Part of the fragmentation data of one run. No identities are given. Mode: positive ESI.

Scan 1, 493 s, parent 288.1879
masses: [288.1881, 175.0574, 186.0503, 286.1707, 176.0603, 146.0565, 188.0646, 201.0703, 189.0698, 174.0472, 269.1356, 202.0818, 159.0598, 178.2192, 150.0413, 73.0583, 201.1120, 187.0600]
heights: [100, 44, 44, 30, 14, 13, 11, 10, 9, 7, 7, 7, 7, 6, 5, 5, 5, 5]

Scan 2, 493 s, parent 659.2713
masses: [659.2704, 620.7372, 498.8079, 618.7220, 563.2933, 330.8770, 563.4805, 516.7762, 648.3279, 397.1631, 343.1970, 284.9995, 409.2526, 598.6761, 344.0118, 438.1831, 343.2228, 450.3028]
heights: [100, 17, 16, 16, 16, 15, 15, 15, 15, 14, 14, 13, 13, 13, 13, 13, 13, 13]

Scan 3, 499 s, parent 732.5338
masses: [591.5189, 592.5233, 593.5354, 425.2355, 279.2598, 355.0448, 419.8263, 341.3167, 595.5072, 139.1440, 454.4699, 239.2348, 730.9302, 423.1462, 416.8362, 261.2453, 589.5231, 630.8929]
heights: [100, 56, 14, 10, 9, 9, 9, 8, 8, 8, 8, 8, 7, 7, 7, 7, 7, 7]

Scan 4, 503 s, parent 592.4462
masses: [331.2063, 313.1963, 295.1870, 314.2002, 332.2087, 296.1926, 349.2144, 577.3754, 317.1881, 322.7042, 339.0670, 333.2103, 315.2028, 350.2264, 537.4438, 301.2059, 298.3021, 84.9958]
heights: [100, 94, 83, 27, 26, 17, 9, 8, 7, 7, 7, 7, 7, 6, 6, 6, 5, 5]

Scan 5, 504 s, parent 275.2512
masses: [175.0589, 176.0607, 273.1995, 128.0805, 231.9778, 107.0853, 103.0930, 247.1161, 105.0654, 174.0517, 180.1014, 172.0686, 104.0444, 54.9461, 174.8944, 187.0596, 205.0734, 245.0847]
heights: [100, 47, 38, 31, 30, 25, 24, 23, 22, 22, 22, 22, 21, 21, 21, 20, 20, 20]

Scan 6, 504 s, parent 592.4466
masses: [331.2071, 295.1857, 313.1961, 314.1992, 332.2090, 296.1887, 297.1992, 339.0600, 349.2184, 299.1877, 333.2011, 279.2029, 571.4700, 333.2472, 466.1953, 451.1832, 332.1674, 551.4131]
heights: [100, 95, 76, 23, 19, 11, 8, 7, 7, 6, 6, 5, 5, 5, 5, 5, 4, 4]

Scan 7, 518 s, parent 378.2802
masses: [223.0437, 245.1503, 359.2372, 112.0260, 341.2250, 323.2178, 131.0000, 341.2968, 378.2782, 339.2052, 149.0052, 109.0982, 123.1123, 194.1912, 255.1536, 195.8217, 267.2643, 226.1438]
heights: [100, 96, 75, 74, 74, 56, 40, 38, 35, 34, 33, 32, 29, 28, 27, 27, 27, 25]

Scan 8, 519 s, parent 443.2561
masses: [341.2274, 359.2352, 323.2164, 377.2476, 342.2285, 441.1735, 382.2661, 368.8334, 192.9542, 290.2415, 299.2152, 395.2033, 137.0194, 245.1314, 399.2032, 258.1362, 376.1464, 329.2617]
heights: [100, 90, 71, 31, 20, 18, 18, 18, 17, 17, 16, 16, 15, 15, 15, 14, 14, 14]

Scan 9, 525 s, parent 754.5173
masses: [164.0036, 754.5195, 711.4805, 591.5217, 712.4825, 617.5320, 614.5002, 120.9648, 592.5305, 632.5002, 736.4741, 361.1839, 613.5089, 454.8347, 618.3932, 568.9155, 624.3651, 559.4431]
heights: [100, 99, 41, 41, 29, 24, 24, 20, 19, 17, 16, 15, 15, 14, 14, 12, 12, 12]

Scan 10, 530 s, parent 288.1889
masses: [288.1878, 186.0494, 175.0581, 286.1719, 188.0641, 146.0549, 176.0633, 187.0546, 189.0748, 174.0458, 190.0750, 98.9312, 222.9041, 95.9001, 184.0725, 225.0504, 105.0287, 158.0516]
heights: [100, 60, 57, 34, 33, 21, 20, 18, 11, 9, 8, 8, 7, 7, 7, 6, 6, 6]

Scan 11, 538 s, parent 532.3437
masses: [532.3445, 188.1003, 232.1233, 141.0958, 467.4132, 476.2269, 505.0689, 242.1509, 166.0844, 177.1051, 396.2875, 277.2127, 314.7395, 399.2668, 210.1099, 327.2163, 348.1821, 470.8080]
heights: [100, 9, 7, 5, 5, 5, 5, 5, 4, 4, 4, 4, 4, 4, 4, 4, 4, 4]

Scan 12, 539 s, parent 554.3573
masses: [554.3532, 386.2549, 489.2249, 405.0905, 552.6281, 166.0831, 386.7202, 460.6989, 313.1767, 389.3767, 210.1111, 350.8931, 551.2599, 239.1271, 275.1765, 274.1672, 510.8339, 509.2758]
heights: [100, 27, 21, 17, 17, 17, 17, 17, 16, 16, 16, 16, 16, 16, 16, 15, 15, 15]

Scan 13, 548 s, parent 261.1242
masses: [175.0578, 176.0609, 245.1125, 188.0656, 261.1219, 186.0815, 147.0651, 200.1018, 146.0536, 247.1192, 188.1494, 62.9672, 145.8463, 160.9858, 236.9452, 104.0444, 233.1001, 103.9876]
heights: [100, 29, 16, 15, 14, 12, 12, 12, 10, 9, 9, 8, 8, 8, 8, 8, 8, 8]

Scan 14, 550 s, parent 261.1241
masses: [175.0576, 176.0624, 188.0651, 147.0624, 162.0528, 261.1264, 189.0743, 144.1601, 148.0715, 119.1151, 131.0236, 195.8774, 220.7948, 156.8760, 175.9297, 172.0728, 134.9343, 144.0408]
heights: [100, 21, 19, 16, 16, 15, 13, 10, 10, 8, 8, 8, 8, 7, 7, 7, 7, 7]

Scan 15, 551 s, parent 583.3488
masses: [583.3516, 240.9088, 328.1618, 423.2035, 308.9048, 444.2244, 256.1236, 311.0171, 399.8154, 531.6632, 322.0971, 243.9433, 305.6664, 402.8358, 450.8306, 381.0460, 415.1769, 302.8664]
heights: [100, 20, 17, 14, 13, 12, 12, 11, 11, 11, 11, 10, 10, 10, 10, 10, 10, 10]

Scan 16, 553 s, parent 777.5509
masses: [777.5526, 421.0310, 774.4819, 463.0731, 775.4852, 405.0057, 422.0366, 464.0740, 412.0782, 515.0817, 465.0692, 485.4034, 439.0412, 119.0956, 217.0982, 345.0050, 625.7028, 640.7080]
heights: [100, 40, 20, 14, 13, 12, 11, 10, 9, 8, 7, 7, 7, 7, 6, 6, 6, 6]

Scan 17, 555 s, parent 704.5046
masses: [563.4881, 564.4924, 226.9442, 565.4968, 239.2273, 325.2640, 282.2760, 158.9634, 559.2690, 353.2967, 469.7167, 566.5018, 319.2227, 394.8594, 295.2786, 567.9387, 285.1674, 381.2906]
heights: [100, 39, 17, 12, 10, 9, 6, 6, 6, 6, 6, 5, 5, 5, 5, 5, 5, 5]

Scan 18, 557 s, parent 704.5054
masses: [563.4885, 564.4935, 226.9456, 239.2275, 565.5024, 294.2710, 566.5071, 316.1561, 339.2898, 253.2477, 272.2477, 500.7956, 592.4580, 558.7987, 198.0407, 243.9370, 128.0445, 537.7620]
heights: [100, 35, 13, 11, 9, 8, 7, 5, 5, 5, 5, 5, 4, 4, 4, 4, 4, 4]

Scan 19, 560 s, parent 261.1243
masses: [175.0581, 188.0684, 176.0614, 147.0650, 189.0709, 133.0463, 125.9911, 214.9845, 130.0678, 156.0997, 187.0529, 207.0105, 47.0515, 247.1317, 65.0871, 104.0444, 128.0456, 162.0501]
heights: [100, 24, 22, 15, 12, 11, 10, 10, 10, 9, 9, 9, 8, 8, 8, 8, 8, 8]

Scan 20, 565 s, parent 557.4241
masses: [557.4250, 240.9040, 308.8941, 330.8759, 421.3642, 312.2390, 384.2482, 340.7693, 288.2187, 301.2151, 554.4008, 288.9186, 555.4127, 312.8720, 314.8700, 400.8382, 555.3622, 220.9305]
heights: [100, 5, 5, 5, 4, 4, 4, 3, 3, 3, 3, 3, 3, 3, 3, 3, 3, 3]

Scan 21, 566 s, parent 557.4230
masses: [557.4263, 288.9156, 270.2764, 555.5507, 308.8989, 374.3508, 525.1341, 226.9449, 429.8582, 358.8741, 421.2226, 295.9315, 398.8519, 342.4052, 527.3197, 260.1553, 519.2526, 274.1733]
heights: [100, 28, 25, 25, 21, 17, 17, 17, 17, 17, 17, 16, 16, 16, 15, 15, 15, 15]

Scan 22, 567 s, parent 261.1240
masses: [175.0580, 176.0613, 147.0632, 189.0714, 146.0524, 185.9269, 186.0912, 200.0990, 214.9465, 175.0891, 248.1280, 245.1134, 242.1515, 117.0510, 130.0625, 174.9707, 124.8439, 165.1999]
heights: [100, 29, 27, 14, 13, 10, 9, 8, 8, 8, 8, 8, 7, 7, 7, 7, 7, 7]

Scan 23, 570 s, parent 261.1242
masses: [175.0567, 176.0621, 146.0544, 147.0662, 188.0629, 148.0598, 261.1239, 130.0629, 159.0635, 173.0815, 219.0898, 144.8559, 104.0485, 187.0527, 200.0978, 158.9230, 233.0936, 174.0458]
heights: [100, 23, 19, 14, 13, 11, 11, 8, 8, 8, 8, 7, 7, 7, 7, 7, 7, 7]

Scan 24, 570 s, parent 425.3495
masses: [425.3494, 222.9022, 315.1631, 288.2187, 362.8377, 201.9902, 222.9220, 170.8071, 285.2547, 313.1993, 241.9084, 133.9817, 224.8953, 280.8976, 360.8404, 385.2548, 242.9129, 220.9160]
heights: [100, 19, 16, 16, 16, 14, 14, 14, 14, 14, 14, 14, 14, 14, 14, 13, 13, 13]

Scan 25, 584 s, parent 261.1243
masses: [175.0576, 176.0615, 147.0627, 188.0646, 261.1211, 158.0535, 186.0571, 153.9526, 178.8437, 133.0500, 248.1270, 146.0586, 173.1024, 177.0659, 249.9979, 255.2458, 143.9453, 190.0846]
heights: [100, 26, 24, 20, 18, 18, 13, 13, 11, 10, 10, 10, 10, 10, 9, 9, 9, 8]

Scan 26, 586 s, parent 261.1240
masses: [175.0580, 188.0639, 261.1270, 219.8589, 190.0750, 248.1145, 207.0964, 173.0710, 174.0536, 200.1063, 46.9288, 189.0701, 254.7471, 122.0528, 234.1094, 244.1039, 152.8514, 218.0913]
heights: [100, 45, 12, 9, 9, 8, 8, 8, 7, 7, 7, 7, 7, 7, 7, 7, 7, 7]

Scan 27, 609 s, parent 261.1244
masses: [175.0585, 261.1215, 130.0631, 188.0649, 147.0639, 176.0611, 146.0563, 159.0610, 248.1377, 118.0695, 228.1343, 228.0802, 178.8198, 245.1065, 259.2943, 187.0841, 162.0577, 238.8934]
heights: [100, 33, 23, 20, 19, 18, 17, 16, 15, 12, 11, 11, 11, 10, 10, 10, 10, 10]

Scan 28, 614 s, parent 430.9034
masses: [158.9597, 226.9454, 429.3045, 360.1413, 159.9653, 429.3388, 133.0578, 90.9727, 106.9207, 111.8570, 137.1265, 129.9861, 74.0717, 215.1857, 311.2799, 59.0679, 316.8603, 352.8557]
heights: [100, 48, 27, 14, 13, 13, 12, 10, 10, 10, 10, 10, 10, 10, 10, 9, 9, 9]

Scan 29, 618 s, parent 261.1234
masses: [175.0590, 176.0576, 215.1216, 146.0530, 97.0645, 195.8996, 162.0450, 188.2012, 98.1040, 259.2238, 190.0778, 173.8385, 112.9493, 188.0685, 245.7204, 246.1071, 147.0619, 170.0904]
heights: [100, 34, 17, 17, 16, 16, 14, 14, 14, 13, 13, 13, 12, 11, 11, 11, 10, 10]

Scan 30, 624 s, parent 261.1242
masses: [175.0578, 188.0635, 172.0702, 176.0589, 146.0547, 159.0610, 86.8728, 75.9615, 58.0132, 174.0569, 176.0986, 200.1063, 249.1244, 130.0668, 234.1155, 140.8219, 170.9995, 216.1380]
heights: [100, 20, 17, 16, 12, 11, 10, 10, 9, 9, 9, 8, 8, 8, 8, 8, 8, 8]

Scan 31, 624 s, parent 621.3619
masses: [313.1725, 553.3759, 554.3798, 314.1754, 555.3765, 263.1919, 315.1708]
heights: [100, 59, 20, 15, 8, 6, 4]

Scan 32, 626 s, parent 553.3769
masses: [313.1730, 553.3756, 314.1768, 315.1705, 263.1914]
heights: [100, 20, 16, 7, 6]

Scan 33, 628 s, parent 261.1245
masses: [175.0571, 188.0648, 176.0588, 146.0510, 261.1282, 245.1082, 147.0640, 189.0695, 170.1449, 244.0862, 149.0659, 158.0541, 176.0351, 182.0097, 118.0646, 131.0418, 98.0606, 178.9102]
heights: [100, 22, 21, 20, 20, 15, 12, 11, 11, 11, 10, 10, 9, 9, 9, 9, 8, 8]

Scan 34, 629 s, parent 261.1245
masses: [175.0587, 188.0639, 261.1253, 147.0632, 245.1161, 248.1231, 162.0526, 173.0788, 243.1517, 190.0832, 131.0623, 146.0600, 246.0884, 176.0721, 171.0932, 202.0807, 189.0727, 246.1183]
heights: [100, 31, 20, 14, 13, 12, 10, 9, 8, 8, 8, 8, 8, 7, 7, 7, 7, 7]

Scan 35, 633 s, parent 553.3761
masses: [313.1728, 314.1761, 553.3759, 315.1688, 263.1915, 551.3408, 312.1647]
heights: [100, 27, 21, 6, 5, 4, 4]

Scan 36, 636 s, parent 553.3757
masses: [313.1728, 553.3763, 314.1755, 263.1917, 551.3398, 315.1686, 264.1940]
heights: [100, 21, 17, 8, 6, 6, 5]

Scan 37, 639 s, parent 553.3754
masses: [313.1729, 314.1773, 553.3745, 263.1921, 315.1667, 551.3364, 550.6006, 294.7113, 220.0978]
heights: [100, 19, 18, 11, 8, 5, 5, 4, 4]

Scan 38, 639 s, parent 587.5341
masses: [587.5339, 390.8500, 346.3733, 408.1588, 545.4554, 127.1435, 465.2226, 584.3951, 368.8449, 585.3823, 129.9829, 288.7322, 412.8417, 375.2481, 404.1663, 370.1448, 518.5321, 244.9240]
heights: [100, 3, 2, 2, 2, 2, 2, 2, 2, 2, 1, 1, 1, 1, 1, 1, 1, 1]

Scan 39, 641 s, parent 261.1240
masses: [175.0582, 176.0612, 261.1278, 248.1270, 247.1147, 189.0660, 147.0627, 133.0394, 200.1710, 162.0504, 47.9990, 188.0647, 160.0735, 163.9597, 146.9558, 221.1171, 159.0635, 171.0724]
heights: [100, 25, 20, 19, 18, 18, 18, 14, 13, 12, 11, 11, 11, 10, 10, 10, 10, 9]

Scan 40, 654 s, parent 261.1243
masses: [175.0598, 176.0620, 188.0603, 261.1244, 189.0732, 234.1043, 249.1229, 183.9550, 176.0827, 248.1257, 77.0279, 200.1006, 244.1017, 70.8867, 91.9028, 61.0890, 130.1054, 164.0948]
heights: [100, 27, 25, 23, 18, 15, 15, 15, 11, 10, 9, 9, 9, 9, 9, 8, 8, 8]

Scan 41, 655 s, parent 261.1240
masses: [175.0570, 188.0622, 261.1241, 176.0628, 146.0564, 147.0607, 248.1187, 246.1071, 245.1089, 118.0646, 189.0705, 244.1918, 159.0635, 162.8283, 186.0843, 248.9988, 133.0509, 175.9613]
heights: [100, 37, 30, 29, 22, 21, 21, 20, 16, 15, 15, 15, 14, 14, 13, 13, 12, 12]

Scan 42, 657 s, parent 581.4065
masses: [313.1721, 341.2026, 581.4072, 342.2062, 314.1747, 226.9424, 263.1926, 312.1687, 315.1698, 308.8964, 158.9542, 292.2205, 343.2104, 242.9217, 313.8579, 300.1862, 203.8773]
heights: [100, 71, 49, 21, 17, 9, 9, 8, 8, 6, 5, 5, 5, 4, 4, 4, 4]

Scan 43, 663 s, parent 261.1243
masses: [175.0563, 261.1241, 176.0616, 188.0675, 146.0530, 259.2238, 104.0444, 190.0778, 246.1151, 177.0659, 247.1234, 204.0904, 164.1202, 91.8609, 248.1231, 195.8356, 203.0857, 160.0987]
heights: [100, 38, 35, 29, 26, 22, 16, 16, 16, 15, 15, 15, 15, 14, 14, 14, 13, 13]

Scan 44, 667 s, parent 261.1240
masses: [175.0571, 248.1210, 261.1262, 162.0481, 188.0663, 134.0531, 248.0738, 208.1195, 51.9724, 147.0625, 187.0895, 234.0942, 175.0075, 238.2360, 95.9430, 202.0920, 236.9881, 63.8860]
heights: [100, 25, 24, 22, 18, 14, 13, 11, 9, 9, 8, 8, 8, 8, 8, 8, 8, 8]

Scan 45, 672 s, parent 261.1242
masses: [175.0569, 189.0744, 146.0578, 261.1216, 188.0688, 147.0622, 176.0247, 204.0336, 172.0728, 248.0981, 122.9819, 176.0644, 181.9614, 133.0486, 218.1017, 159.0610, 259.1048, 106.0566]
heights: [100, 15, 14, 13, 12, 12, 11, 9, 9, 9, 8, 8, 8, 8, 8, 8, 8, 8]

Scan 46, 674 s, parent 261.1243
masses: [175.0574, 261.1244, 188.0640, 248.1242, 189.0744, 202.0850, 176.0598, 222.8893, 53.0577, 146.0554, 247.1090, 137.0194, 202.1542, 220.0004, 152.9547, 234.1003, 259.1310, 187.0923]
heights: [100, 52, 38, 19, 18, 17, 17, 16, 16, 15, 15, 14, 13, 13, 13, 13, 12, 12]

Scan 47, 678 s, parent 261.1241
masses: [175.0584, 189.0645, 188.0670, 176.0595, 247.8764, 97.9681, 174.9470, 146.0653, 206.1100, 130.0623, 147.0649, 56.0754, 201.0753, 247.1129, 174.8391, 159.0685, 102.0998, 245.1252]
heights: [100, 25, 21, 18, 17, 16, 14, 14, 14, 13, 13, 12, 12, 12, 12, 11, 11, 11]

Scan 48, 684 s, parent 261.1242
masses: [175.0579, 176.0622, 261.1247, 188.0585, 147.0643, 129.0548, 245.8544, 201.2474, 146.0563, 246.1063, 105.0328, 120.9937, 175.0306, 190.0805, 247.1286, 97.0332, 222.1238, 248.1166]
heights: [100, 40, 31, 20, 20, 17, 16, 16, 15, 14, 13, 13, 13, 12, 12, 12, 12, 11]

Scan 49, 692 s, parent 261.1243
masses: [175.0570, 261.1207, 176.0642, 249.1335, 245.1127, 146.0556, 201.1064, 120.0744, 200.0978, 189.0765, 192.1097, 65.9695, 178.0652, 96.0346, 246.1058, 147.0667, 234.1033, 244.0800]
heights: [100, 25, 25, 18, 13, 13, 11, 11, 11, 11, 11, 11, 11, 10, 10, 10, 10, 10]

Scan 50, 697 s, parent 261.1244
masses: [175.0571, 261.1236, 176.0628, 248.1217, 189.0675, 249.1311, 105.0675, 90.0342, 133.0486, 162.0197, 126.9911, 181.8058, 130.0578, 174.0536, 108.9769, 187.0487, 120.0766, 188.0657]
heights: [100, 50, 38, 23, 22, 14, 14, 13, 13, 13, 12, 12, 12, 12, 11, 11, 11, 11]

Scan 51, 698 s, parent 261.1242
masses: [175.0563, 261.1230, 245.1210, 188.0611, 147.0627, 176.0589, 146.0578, 216.1292, 247.9234, 246.1165, 249.1212, 174.0581, 149.1048, 206.8388, 233.1122, 92.9584, 103.9085, 248.1396]
heights: [100, 34, 21, 21, 19, 13, 13, 12, 12, 12, 12, 12, 11, 11, 11, 11, 11, 10]

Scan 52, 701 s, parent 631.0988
masses: [631.0954, 226.9447, 158.9582, 629.5896, 362.9232, 69.0714, 192.8078, 201.9704, 387.3032, 620.0239, 294.9334, 104.0870, 204.1245, 156.9882, 309.1293, 558.8316, 563.3122, 629.5073]
heights: [100, 97, 20, 12, 9, 5, 5, 5, 5, 5, 5, 5, 5, 5, 5, 5, 5, 5]

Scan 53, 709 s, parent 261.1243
masses: [175.0581, 261.1226, 188.0658, 158.1567, 248.1238, 245.0909, 131.0623, 80.0313, 146.0598, 157.0505, 233.1608, 214.2676, 254.9726, 133.0532, 234.2799, 190.0860, 249.1426, 130.0600]
heights: [100, 66, 47, 22, 20, 19, 19, 18, 18, 18, 18, 17, 17, 16, 16, 16, 16, 15]

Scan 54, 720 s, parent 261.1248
masses: [175.0572, 188.0669, 176.0618, 130.0611, 248.1427, 159.0604, 112.1412, 249.1338, 225.8149, 258.1393, 111.9643, 189.0727, 232.7783, 159.0409, 118.0624, 236.1957, 259.1166, 201.8235]
heights: [100, 30, 26, 23, 23, 21, 21, 20, 20, 20, 19, 19, 19, 18, 18, 17, 17, 17]

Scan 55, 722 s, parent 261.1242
masses: [175.0575, 176.0625, 261.1276, 188.0659, 248.1319, 107.8647, 155.0949, 189.0779, 128.8267, 153.1761, 220.0890, 195.0820, 259.1182, 244.0924, 168.8630, 177.0659, 247.1160, 249.1185]
heights: [100, 28, 27, 18, 16, 12, 12, 12, 11, 11, 11, 10, 10, 8, 8, 8, 8, 8]

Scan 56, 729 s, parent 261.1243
masses: [175.0573, 261.1241, 248.1270, 188.0673, 176.0606, 147.0629, 189.0782, 256.8849, 78.9231, 224.9579, 186.0517, 246.1231, 234.1252, 235.1074, 142.8663, 146.0554, 201.1346, 249.1362]
heights: [100, 28, 27, 27, 22, 21, 15, 15, 14, 14, 13, 13, 12, 12, 12, 12, 12, 12]

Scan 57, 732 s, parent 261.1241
masses: [175.0572, 261.1263, 200.1006, 188.0621, 162.0501, 168.0859, 248.1215, 227.2159, 189.0714, 247.1174, 244.1110, 146.0578, 147.0626, 257.7816, 158.0538, 60.9911, 246.1103, 134.0001]
heights: [100, 49, 24, 22, 21, 19, 18, 15, 14, 13, 13, 13, 13, 13, 11, 11, 11, 11]

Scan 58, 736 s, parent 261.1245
masses: [175.0572, 188.0631, 261.1251, 234.1087, 116.0803, 246.1214, 127.9837, 245.1252, 68.9342, 124.0762, 189.0710, 121.0616, 174.0458, 61.9189, 190.0832, 200.8385, 232.1233, 249.1244]
heights: [100, 25, 12, 10, 10, 10, 10, 9, 9, 8, 8, 8, 8, 8, 8, 8, 8, 8]

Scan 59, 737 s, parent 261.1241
masses: [175.0586, 188.0673, 261.1240, 147.0624, 109.0766, 244.1094, 61.0004, 186.0463, 203.0829, 248.1214, 162.0547, 232.0960, 148.0671, 121.0878, 251.2449, 176.0573, 212.1272, 222.1268]
heights: [100, 48, 41, 22, 21, 19, 19, 18, 18, 18, 18, 17, 17, 17, 17, 16, 16, 16]

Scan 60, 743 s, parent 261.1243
masses: [175.0572, 176.0627, 188.0679, 147.0618, 261.1255, 248.1231, 230.0913, 232.0869, 259.1822, 219.1015, 258.0978, 52.0527, 196.0834, 109.0164, 146.0589, 189.0659, 245.1034, 249.1463]
heights: [100, 34, 26, 15, 14, 12, 11, 10, 10, 10, 9, 9, 9, 9, 9, 8, 8, 8]

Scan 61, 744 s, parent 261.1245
masses: [175.0577, 188.0657, 261.1217, 176.0646, 147.0643, 248.1204, 259.1502, 121.9232, 221.0993, 202.8732, 146.0556, 219.0978, 110.9438, 172.0780, 247.1286, 245.1159, 79.0114, 234.1148]
heights: [100, 39, 26, 24, 22, 19, 15, 13, 13, 12, 12, 12, 12, 12, 11, 11, 11, 11]

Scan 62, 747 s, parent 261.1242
masses: [175.0575, 261.1228, 146.0561, 147.0611, 176.0648, 245.1190, 218.0782, 246.1143, 248.1198, 189.0758, 249.1354, 188.0635, 221.1052, 133.0486, 258.1393, 142.0614, 231.0910, 206.0815]
heights: [100, 67, 29, 28, 21, 21, 16, 14, 14, 14, 13, 13, 13, 12, 12, 12, 12, 11]

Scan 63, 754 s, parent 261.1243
masses: [175.0574, 261.1243, 188.0682, 177.0659, 233.1092, 147.0574, 231.1031, 156.8312, 159.0936, 162.0501, 249.1275, 189.0754, 213.1627, 157.0804, 205.0747, 146.0556, 131.0168, 135.8438]
heights: [100, 33, 30, 28, 19, 18, 17, 17, 17, 16, 16, 15, 15, 15, 15, 14, 14, 14]

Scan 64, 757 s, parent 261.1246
masses: [175.0570, 261.1216, 146.0569, 248.1254, 172.0766, 189.0714, 226.0930, 202.0779, 104.9411, 252.9060, 112.0106, 119.0695, 247.1223, 160.1012, 106.0545, 124.8884, 213.2440, 232.0930]
heights: [100, 35, 28, 21, 17, 16, 15, 14, 14, 13, 13, 13, 13, 13, 12, 12, 12, 12]

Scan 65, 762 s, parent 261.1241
masses: [175.0586, 247.1145, 248.1236, 245.1115, 143.0898, 155.0577, 173.1024, 188.0658, 89.0367, 178.0652, 189.0781, 194.9959, 158.9005, 246.0976, 220.1067, 232.1111, 147.0632, 184.0710]
heights: [100, 23, 18, 16, 14, 14, 14, 14, 13, 13, 12, 12, 12, 11, 11, 11, 11, 11]

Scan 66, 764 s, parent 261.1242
masses: [175.0573, 261.1221, 188.0665, 147.0645, 146.0589, 196.0723, 246.1165, 114.9409, 233.1062, 200.1006, 234.1019, 130.0600, 159.0610, 62.9956, 136.1082, 176.0642, 244.0955, 200.1400]
heights: [100, 54, 46, 20, 18, 14, 13, 13, 12, 12, 12, 12, 12, 11, 11, 11, 11, 10]

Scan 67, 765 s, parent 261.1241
masses: [175.0576, 147.0623, 188.0649, 177.0580, 259.2110, 229.0515, 245.1178, 175.0926, 248.1236, 159.0635, 207.1049, 159.0359, 176.0548, 233.1031, 134.0692, 247.1216, 130.0623, 162.0501]
heights: [100, 36, 36, 26, 18, 17, 16, 15, 15, 15, 15, 14, 14, 14, 14, 13, 13, 13]

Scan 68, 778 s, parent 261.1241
masses: [175.0582, 261.1265, 188.0631, 84.8858, 158.1542, 135.1007, 159.0601, 147.0625, 245.1314, 248.1314, 225.1310, 127.1054, 84.0449, 177.1930, 159.0384, 176.0643, 114.0704, 158.0891]
heights: [100, 71, 26, 19, 18, 18, 17, 16, 16, 16, 14, 14, 13, 13, 13, 13, 12, 12]

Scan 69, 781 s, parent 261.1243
masses: [175.0569, 261.1208, 189.0754, 147.0621, 133.0486, 249.1212, 177.0607, 248.1253, 188.0784, 258.1234, 87.0268, 175.1169, 190.0777, 202.0750, 100.1058, 151.0712, 146.0536, 188.0605]
heights: [100, 36, 22, 22, 21, 16, 15, 15, 14, 14, 13, 12, 12, 12, 11, 11, 11, 11]

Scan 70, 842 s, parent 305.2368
masses: [263.9004, 227.8781, 245.8894, 237.8743, 233.8934, 215.8807, 109.0579, 264.8940, 120.0395, 121.0244, 236.8748, 235.8870, 244.9290, 200.9428, 242.9010, 254.9122, 269.9102, 265.0430]
heights: [100, 77, 63, 44, 33, 32, 25, 24, 21, 21, 20, 19, 19, 18, 17, 17, 17, 17]

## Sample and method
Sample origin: Pseudomonas aeruginosa
MS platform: maXis
Study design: Crude extracts of Pseudomonas aeruginosa clinical isolates were profiled by LC-MS, with PAO1 reference strain runs and blanks included.
Method: maXis
Extract: crude extract
Strain: clinical isolate
Project: Pseudomonas aeruginosa clinic isolates crude extraction Dataset
